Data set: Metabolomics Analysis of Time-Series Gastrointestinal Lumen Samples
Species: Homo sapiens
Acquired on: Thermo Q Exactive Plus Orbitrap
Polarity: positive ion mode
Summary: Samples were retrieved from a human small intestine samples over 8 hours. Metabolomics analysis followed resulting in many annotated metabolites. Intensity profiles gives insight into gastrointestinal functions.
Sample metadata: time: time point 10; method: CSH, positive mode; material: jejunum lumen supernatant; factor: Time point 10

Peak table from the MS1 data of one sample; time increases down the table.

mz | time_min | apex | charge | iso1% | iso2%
469.331 | 11.72 | 1.4e5 | - | - | -
239.225 | 11.73 | 3.6e5 | - | - | -
449.339 | 11.73 | 3.2e5 | - | - | -
530.863 | 11.73 | 2.7e5 | - | - | -
217.106 | 11.73 | 2.5e5 | - | - | -
214.113 | 11.73 | 1.9e5 | - | - | -
142.160 | 11.73 | 1.6e5 | - | - | -
218.921 | 11.74 | 2.6e5 | - | - | -
410.858 | 11.74 | 1.9e5 | - | - | -
746.632 | 11.74 | 1.7e5 | - | - | -
315.211 | 11.75 | 3.0e5 | - | - | -
546.833 | 11.75 | 1.6e5 | - | - | -
422.328 | 11.75 | 1.5e5 | - | - | -
420.887 | 11.76 | 5.9e5 | - | - | -
196.158 | 11.76 | 1.5e5 | - | - | -
159.027 | 11.77 | 1.6e5 | - | - | -
1119.933 | 11.77 | 1.5e5 | 1 | 86 | -
200.193 | 11.78 | 1.7e5 | - | - | -
180.160 | 11.78 | 1.7e5 | - | - | -
450.359 | 11.79 | 2.9e5 | - | - | -
397.381 | 11.79 | 3.1e5 | - | - | -
214.113 | 11.79 | 1.8e5 | - | - | -
130.162 | 11.79 | 1.8e5 | - | - | -
384.368 | 11.80 | 2.0e5 | - | - | -
745.629 | 11.81 | 3.4e5 | - | - | -
808.794 | 11.82 | 9.4e5 | 1 | 61 | 22
219.212 | 11.82 | 4.2e5 | - | - | -
215.180 | 11.82 | 3.7e5 | - | - | -
738.712 | 11.82 | 2.5e5 | - | - | -
750.715 | 11.82 | 2.1e5 | - | - | -
287.275 | 11.83 | 5.7e5 | - | - | -
133.102 | 11.83 | 4.1e5 | - | - | -
189.164 | 11.83 | 3.9e5 | - | - | -
304.179 | 11.83 | 3.9e5 | - | - | -
247.243 | 11.83 | 3.9e5 | - | - | -
233.227 | 11.83 | 3.8e5 | - | - | -
244.215 | 11.83 | 2.5e5 | - | - | -
131.086 | 11.83 | 2.2e5 | - | - | -
181.171 | 11.83 | 9.8e5 | - | - | -
780.762 | 11.83 | 5.5e5 | 1 | 57 | -
181.177 | 11.83 | 5.3e5 | - | - | -
751.713 | 11.83 | 4.0e5 | - | - | -
217.196 | 11.83 | 3.2e5 | - | - | -
181.427 | 11.83 | 3.0e5 | - | - | -
285.259 | 11.83 | 2.9e5 | - | - | -
350.255 | 11.83 | 2.4e5 | - | - | -
724.339 | 11.83 | 2.2e5 | - | - | -
159.153 | 11.83 | 2.2e5 | - | - | -
145.102 | 11.83 | 2.2e5 | - | - | -
357.835 | 11.83 | 2.1e5 | 2 | 47 | -
737.698 | 11.83 | 2.0e5 | - | - | -
299.274 | 11.83 | 1.7e5 | - | - | -
1414.339 | 11.84 | 1.0e6 | 1 | 83 | 58
175.149 | 11.84 | 8.6e5 | - | - | -
159.037 | 11.84 | 7.6e5 | 3 | 15 | -
159.149 | 11.84 | 7.4e5 | - | - | -
257.227 | 11.84 | 7.3e5 | - | - | -
707.673 | 11.84 | 6.4e5 | 1 | 65 | -
447.348 | 11.84 | 5.6e5 | 1 | 41 | -
259.243 | 11.84 | 5.2e5 | - | - | -
181.422 | 11.84 | 4.8e5 | - | - | -
371.317 | 11.84 | 4.4e5 | - | - | -
159.260 | 11.84 | 3.8e5 | - | - | -
205.196 | 11.84 | 3.8e5 | - | - | -
273.259 | 11.84 | 3.0e5 | - | - | -
313.290 | 11.84 | 2.9e5 | - | - | -
245.227 | 11.84 | 2.3e5 | - | - | -
358.085 | 11.84 | 2.3e5 | - | - | -
159.042 | 11.84 | 2.0e5 | - | - | -
135.117 | 11.85 | 7.3e5 | - | - | -
203.180 | 11.85 | 6.3e5 | - | - | -
229.196 | 11.85 | 4.6e5 | - | - | -
236.168 | 11.85 | 3.6e5 | - | - | -
386.381 | 11.85 | 3.6e5 | - | - | -
201.164 | 11.85 | 2.6e5 | - | - | -
163.149 | 11.85 | 2.2e5 | - | - | -
370.484 | 11.85 | 2.1e5 | - | - | -
159.117 | 11.85 | 1.9e5 | - | - | -
214.147 | 11.86 | 9.1e5 | - | - | -
912.857 | 11.87 | 2.1e5 | - | - | -
159.027 | 11.87 | 1.5e5 | - | - | -
196.181 | 11.88 | 1.7e5 | - | - | -
372.048 | 11.88 | 1.4e5 | - | - | -
214.032 | 11.88 | 8.5e5 | - | - | -
214.068 | 11.88 | 2.5e5 | - | - | -
608.879 | 11.89 | 4.5e5 | - | - | -
288.923 | 11.89 | 2.8e5 | - | - | -
429.242 | 11.92 | 4.4e5 | - | - | -
187.058 | 11.92 | 2.0e5 | - | - | -
304.262 | 11.92 | 1.6e5 | - | - | -
151.097 | 11.92 | 1.5e5 | - | - | -
598.850 | 11.93 | 3.1e5 | - | - | -
682.808 | 11.93 | 1.4e5 | - | - | -
258.151 | 11.93 | 1.4e5 | - | - | -
908.868 | 11.94 | 4.4e5 | 1 | 66 | -
913.823 | 11.94 | 2.4e5 | 1 | 55 | -
734.826 | 11.94 | 1.5e5 | - | - | -
978.946 | 11.94 | 1.7e5 | - | - | -
676.867 | 11.95 | 1.7e5 | - | - | -
158.020 | 11.95 | 1.6e5 | - | - | -
